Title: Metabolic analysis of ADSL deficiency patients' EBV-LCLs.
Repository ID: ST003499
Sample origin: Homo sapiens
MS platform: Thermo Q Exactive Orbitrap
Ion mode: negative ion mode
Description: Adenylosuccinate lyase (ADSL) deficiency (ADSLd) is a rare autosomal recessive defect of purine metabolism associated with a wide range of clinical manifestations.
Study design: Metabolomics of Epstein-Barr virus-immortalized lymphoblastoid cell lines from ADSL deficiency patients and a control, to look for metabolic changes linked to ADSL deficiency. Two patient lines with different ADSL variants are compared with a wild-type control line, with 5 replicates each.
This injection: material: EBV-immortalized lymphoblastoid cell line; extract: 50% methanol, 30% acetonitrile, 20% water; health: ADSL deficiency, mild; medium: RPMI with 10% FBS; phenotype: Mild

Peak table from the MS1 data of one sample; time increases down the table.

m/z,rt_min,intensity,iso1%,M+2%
554.754,18.32,1.2e5,-,-
410.836,18.32,1.0e5,-,-
219.186,18.32,9.1e4,-,-
368.842,18.32,8.0e4,-,-
570.729,18.32,7.7e4,-,-
156.952,18.34,6.6e5,-,-
304.870,18.34,5.3e5,-,-
448.790,18.34,3.3e5,-,-
184.929,18.34,2.8e5,-,-
382.818,18.34,2.7e5,-,-
166.936,18.34,1.3e5,-,-
184.947,18.34,1.1e5,-,-
174.918,18.34,8.7e4,-,-
488.783,18.34,8.2e4,-,-
366.870,18.34,7.3e4,-,-
344.863,18.34,7.2e4,-,-
140.940,18.36,1.9e5,-,-
548.747,18.36,1.2e5,-,-
426.809,18.36,9.3e4,-,-
284.886,18.36,8.8e4,-,-
360.827,18.36,8.7e4,-,-
216.931,18.36,8.4e4,-,-
450.788,18.36,6.9e4,-,-
158.950,18.36,6.8e4,-,-
586.703,18.36,5.6e4,-,-
488.809,18.36,5.6e4,-,-
256.864,18.36,5.5e4,-,-
342.826,18.38,5.9e5,-,-
282.888,18.38,3.9e5,-,-
322.842,18.38,1.6e5,-,-
183.935,18.38,9.9e4,-,-
306.868,18.38,8.6e4,-,-
160.956,18.38,7.5e4,-,-
360.837,18.38,7.2e4,-,-
288.875,18.38,6.9e4,-,-
198.963,18.38,6.4e4,-,-
384.817,18.38,5.8e4,-,-
404.827,18.40,2.0e5,-,-
464.764,18.40,1.9e5,-,-
398.792,18.40,1.8e5,-,-
